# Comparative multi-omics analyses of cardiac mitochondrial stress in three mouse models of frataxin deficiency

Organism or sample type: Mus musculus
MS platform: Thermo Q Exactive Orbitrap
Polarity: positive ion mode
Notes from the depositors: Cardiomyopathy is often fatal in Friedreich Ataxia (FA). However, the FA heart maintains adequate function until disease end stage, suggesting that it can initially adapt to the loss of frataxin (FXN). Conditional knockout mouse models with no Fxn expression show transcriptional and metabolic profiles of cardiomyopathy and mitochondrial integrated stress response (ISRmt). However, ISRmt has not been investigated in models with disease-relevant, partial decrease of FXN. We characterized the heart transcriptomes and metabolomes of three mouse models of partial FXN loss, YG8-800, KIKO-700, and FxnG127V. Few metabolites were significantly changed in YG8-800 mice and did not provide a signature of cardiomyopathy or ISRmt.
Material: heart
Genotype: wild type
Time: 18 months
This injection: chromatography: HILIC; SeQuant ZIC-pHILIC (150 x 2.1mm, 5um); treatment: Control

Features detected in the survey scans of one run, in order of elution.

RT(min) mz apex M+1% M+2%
10.19 523.048 4.1e5 14 17
10.19 398.033 3.9e5 - -
10.19 465.098 1.8e5 - -
10.19 119.089 1.2e5 - -
10.19 507.121 7.6e4 - -
10.19 273.018 7.6e4 - -
10.19 314.032 7.4e4 - -
10.19 195.122 5.2e4 - -
10.19 142.086 5.0e4 - -
10.19 186.034 4.7e4 - -
10.19 100.112 4.7e4 - -
10.19 486.072 3.9e4 - -
10.21 132.095 4.2e5 - -
10.21 132.057 2.7e5 - -
10.21 648.062 1.4e5 - -
10.21 184.097 9.4e4 - -
10.21 144.982 8.8e4 - -
10.21 387.035 7.7e4 - -
10.21 163.116 5.0e4 - -
10.21 167.093 3.8e4 - -
10.21 154.134 3.6e4 - -
10.23 610.085 2.0e5 - -
10.23 735.099 1.4e5 - -
10.23 337.100 9.6e4 - -
10.23 126.066 8.2e4 - -
10.23 180.159 7.9e4 - -
10.23 860.114 7.4e4 - -
10.23 98.984 7.2e4 - -
10.23 898.088 6.9e4 - -
10.23 239.139 6.1e4 - -
10.23 228.053 6.0e4 - -
10.23 215.157 5.9e4 - -
10.23 880.102 5.5e4 - -
10.23 389.104 5.2e4 - -
10.23 109.076 4.3e4 - -
10.23 168.123 4.2e4 - -
10.23 372.072 4.2e4 - -
10.23 536.164 4.1e4 - -
10.23 153.077 3.9e4 - -
10.23 207.078 3.7e4 - -
10.23 172.112 2.9e4 - -
10.25 485.070 2.3e5 - -
10.25 140.010 1.3e5 - -
10.25 198.123 1.1e5 - -
10.25 173.021 1.0e5 - -
10.25 165.113 6.3e4 - -
10.25 229.129 6.2e4 - -
10.25 279.093 4.7e4 - -
10.25 487.066 4.3e4 - -
10.27 189.123 1.6e5 - -
10.27 162.076 1.2e5 - -
10.27 166.097 8.5e4 - -
10.27 130.086 8.3e4 - -
10.27 146.081 7.8e4 - -
10.27 227.060 7.8e4 - -
10.27 164.143 6.2e4 - -
10.27 322.106 6.1e4 - -
10.27 358.197 5.7e4 - -
10.29 235.041 4.2e5 - -
10.29 92.016 1.7e5 - -
10.29 170.092 1.6e5 - -
10.29 249.110 1.5e5 - -
10.29 240.096 1.1e5 - -
10.29 172.116 9.4e4 - -
10.29 137.071 8.0e4 - -
10.31 204.123 2.8e5 - -
10.31 230.044 2.0e5 - -
10.31 884.623 1.8e5 72 -
10.31 174.128 1.7e5 - -
10.31 108.055 1.2e5 - -
10.31 115.095 9.3e4 - -
10.33 397.123 1.1e5 - -
10.33 770.118 9.3e4 - -
10.33 110.007 8.7e4 - -
10.35 80.964 3.9e5 - -
10.35 768.622 1.9e5 114 -
10.35 822.115 1.6e5 - -
10.35 822.616 6.8e4 - -
10.37 697.101 3.9e5 - -
10.37 128.012 2.3e5 - -
10.37 190.107 1.6e5 - -
10.37 225.123 1.5e5 - -
10.37 705.613 1.3e5 - -
10.37 255.028 1.2e5 - -
10.37 398.020 7.5e4 - -
10.39 698.099 3.3e5 - -
10.39 688.588 2.4e5 61 -
10.39 213.142 2.4e5 - -
10.39 505.058 2.2e5 - -
10.39 147.091 2.0e5 - -
10.39 697.601 1.4e5 - -
10.39 759.609 5.5e4 - -
10.41 130.043 3.5e5 - -
10.41 147.098 3.3e5 - -
10.41 168.048 3.3e5 - -
10.41 149.038 2.9e5 - -
10.41 168.045 2.7e5 - -
10.41 130.022 2.4e5 - -
10.41 291.702 6.5e4 - -
10.43 129.066 3.3e5 - -
